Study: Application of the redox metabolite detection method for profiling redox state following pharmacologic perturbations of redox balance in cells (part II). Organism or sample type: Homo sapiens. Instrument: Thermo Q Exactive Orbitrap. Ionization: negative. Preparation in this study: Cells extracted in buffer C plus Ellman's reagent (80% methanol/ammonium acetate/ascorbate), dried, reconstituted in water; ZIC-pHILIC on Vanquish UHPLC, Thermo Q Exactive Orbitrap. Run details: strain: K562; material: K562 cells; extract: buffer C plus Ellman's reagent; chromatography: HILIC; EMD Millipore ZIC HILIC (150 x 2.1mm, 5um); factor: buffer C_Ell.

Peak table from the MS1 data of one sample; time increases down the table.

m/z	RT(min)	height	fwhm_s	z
699.500	1.78	4.0e5	25	-
279.233	1.78	4.0e5	6	-
224.002	1.78	3.6e5	11	-
185.969	1.78	3.5e5	21	-
292.999	1.78	2.8e5	11	-
369.981	1.78	2.6e5	6	-
265.029	1.78	2.5e5	11	-
388.156	1.78	2.5e5	11	-
259.985	1.78	2.5e5	9	-
233.155	1.78	2.4e5	12	-
872.605	1.78	2.4e5	13	-
407.166	1.78	2.3e5	8	-
227.017	1.78	2.0e5	4	-
299.259	1.78	1.9e5	15	-
616.474	1.78	1.9e5	15	-
442.949	1.78	1.8e5	4	-
327.234	1.78	1.8e5	9	-
235.134	1.78	1.5e5	11	-
317.990	1.80	8.8e5	10	-
334.994	1.80	6.6e5	11	-
275.979	1.80	5.5e5	11	-
251.013	1.80	1.9e5	7	-
337.013	1.80	1.6e5	7	-
506.979	1.80	1.0e5	13	-
440.953	1.81	1.0e6	10	-
239.060	1.81	5.3e5	16	-
849.610	1.81	4.3e5	53	-
306.999	1.81	3.9e5	6	-
293.645	1.81	3.3e5	6	-
761.551	1.81	2.9e5	17	-
129.092	1.81	2.7e5	13	-
481.039	1.81	2.4e5	8	-
244.998	1.81	1.9e5	8	-
277.145	1.81	1.8e5	7	-
426.987	1.81	1.6e5	8	-
261.005	1.81	1.3e5	5	-
492.964	1.81	1.3e5	6	-
274.000	1.83	8.0e5	10	-
382.998	1.83	6.9e4	15	-
199.170	1.85	9.2e5	13	-
393.023	1.85	7.5e5	9	1
290.991	1.85	4.8e5	10	-
379.027	1.85	3.0e5	5	-
209.987	1.85	2.8e5	11	-
435.253	1.85	2.7e5	12	-
480.310	1.85	2.6e5	13	-
522.284	1.85	2.6e5	12	-
842.562	1.85	2.5e5	11	-
151.981	1.85	1.7e5	8	-
351.128	1.85	1.4e5	4	-
253.144	1.85	1.3e5	13	-
377.009	1.85	1.3e5	8	-
267.233	1.85	1.3e5	6	-
351.004	1.85	1.2e5	6	-
508.905	1.85	1.1e5	6	-
323.081	1.85	1.0e5	6	-
269.212	1.85	1.0e5	4	-
257.990	1.85	9.6e4	4	-
639.902	1.87	2.8e5	12	1
478.294	1.87	2.3e5	15	1
597.305	1.87	1.1e5	11	-
320.102	1.88	2.8e5	14	2
332.975	1.88	2.8e5	9	-
551.956	1.88	2.4e5	11	-
354.103	1.88	2.1e5	8	-
542.347	1.88	2.0e5	3	-
322.998	1.88	1.7e5	8	-
524.299	1.88	1.2e5	11	-
309.985	1.88	1.1e5	12	-
294.180	1.88	1.0e5	9	-
412.972	1.88	9.3e4	7	-
560.369	1.88	8.7e4	4	-
397.227	1.88	6.9e4	6	-
251.483	1.90	1.7e5	9	-
604.328	1.90	1.4e5	13	-
503.973	1.90	1.1e5	6	-
628.328	1.90	6.4e4	9	-
582.343	1.92	7.2e5	14	1
584.358	1.92	6.9e5	15	1
349.978	1.92	6.8e5	11	-
350.985	1.92	3.9e5	11	-
367.065	1.92	3.3e5	8	-
365.118	1.92	3.2e5	6	-
329.234	1.92	3.1e5	10	-
332.984	1.92	2.1e5	8	-
422.231	1.92	1.4e5	29	-
226.181	1.92	1.2e5	9	-
462.299	1.92	1.1e5	9	-
617.477	1.92	8.3e4	6	-
498.290	1.94	7.3e5	12	1
258.007	1.94	3.0e5	14	-
281.060	1.94	1.6e5	8	-
554.311	1.94	1.6e5	13	-
333.594	1.95	7.1e5	8	-
354.962	1.95	6.1e5	9	-
333.119	1.95	4.6e5	9	-
185.155	1.95	4.5e5	13	-
436.284	1.95	3.3e5	15	-
409.237	1.95	3.2e5	19	-
356.960	1.95	2.7e5	8	-
273.132	1.95	2.4e5	5	-
135.971	1.95	2.3e5	11	-
407.222	1.95	1.9e5	9	-
674.488	1.95	1.8e5	23	-
249.032	1.95	1.5e5	4	-
238.128	1.95	1.4e5	6	-
376.974	1.95	1.3e5	6	-
515.991	1.95	1.3e5	8	-
483.170	1.95	1.1e5	6	-
231.955	1.95	1.1e5	4	-
333.158	1.95	9.5e4	6	-
690.180	1.97	2.5e5	7	-
806.596	1.99	5.5e5	51	1
83.274	1.99	4.6e5	11	-
74.005	1.99	4.6e5	11	-
74.134	1.99	4.4e5	6	-
757.101	1.99	4.2e5	8	-
264.160	1.99	2.2e5	4	-
530.070	1.99	2.1e5	11	-
464.315	1.99	1.9e5	13	-
371.067	1.99	1.7e5	8	-
72.999	1.99	1.5e5	11	-
195.103	2.02	9.7e5	11	-
689.176	2.02	9.0e5	7	-
192.038	2.02	7.4e5	11	-
74.135	2.02	5.5e5	9	-
396.088	2.02	4.4e5	8	-
114.038	2.02	4.1e5	9	-
230.997	2.02	3.6e5	6	-
243.992	2.02	3.0e5	5	-
717.530	2.02	2.5e5	9	-
433.048	2.02	2.2e5	9	-
474.134	2.02	1.8e5	6	-
698.518	2.02	1.3e5	17	-
389.028	2.02	1.3e5	8	-
641.214	2.06	7.9e5	6	1
227.022	2.06	2.8e5	5	-
804.581	2.06	2.8e5	15	-
315.081	2.06	1.8e5	7	-
544.180	2.06	1.7e5	11	-
430.145	2.06	1.7e5	10	-
340.204	2.06	1.6e5	4	-
117.929	2.06	1.5e5	65	-
270.026	2.06	1.4e5	3	-
446.898	2.06	1.2e5	5	-
431.069	2.06	1.1e5	11	-
343.213	2.06	8.4e4	4	-
448.307	2.08	8.9e5	13	1
242.176	2.08	7.2e5	8	1
341.282	2.08	2.4e5	13	-
305.097	2.08	1.1e5	7	-
592.108	2.08	1.0e5	5	-
184.020	2.09	7.1e5	9	-
229.135	2.09	3.1e5	9	-
791.527	2.09	2.6e5	13	-
351.034	2.09	2.4e5	7	1
744.557	2.09	1.7e5	24	-
239.060	2.09	1.3e5	11	-
134.895	2.09	1.2e5	9	-
102.056	2.09	1.1e5	15	-
775.505	2.09	9.0e4	11	-
291.124	2.09	7.9e4	6	-
228.014	2.09	7.5e4	3	-
464.316	2.09	7.4e4	4	-
87.009	2.09	7.3e4	9	-
375.249	2.09	6.3e4	9	-
545.385	2.09	6.3e4	11	-
460.331	2.09	6.0e4	11	-
349.991	2.09	5.9e4	6	-
573.345	2.09	5.7e4	11	-
258.008	2.11	4.9e5	6	-
393.982	2.11	3.0e5	8	-
257.982	2.11	1.3e5	26	-
81.046	2.13	8.5e5	107	-
181.087	2.13	4.7e5	9	-
168.984	2.13	4.2e5	9	-
197.996	2.13	4.2e5	9	-
255.984	2.13	2.1e5	7	-
209.130	2.13	2.0e5	9	-
347.245	2.13	1.9e5	11	1
243.974	2.13	1.9e5	6	-
514.285	2.13	1.9e5	10	1
199.994	2.13	1.7e5	9	-
874.624	2.13	1.6e5	35	-
122.991	2.13	1.4e5	19	-
143.071	2.13	1.3e5	15	-
321.002	2.13	1.3e5	9	-
243.114	2.13	1.3e5	7	-
129.056	2.13	1.3e5	9	-
845.581	2.13	1.0e5	15	-
185.118	2.13	1.0e5	15	-
289.932	2.13	9.7e4	6	-
750.548	2.13	9.5e4	9	-
758.576	2.13	8.7e4	22	-
277.018	2.13	8.5e4	4	-
259.948	2.13	8.4e4	9	-
261.946	2.13	8.2e4	6	-
671.468	2.13	6.5e4	15	-
517.989	2.15	8.8e4	12	-
457.054	2.15	6.0e4	9	-
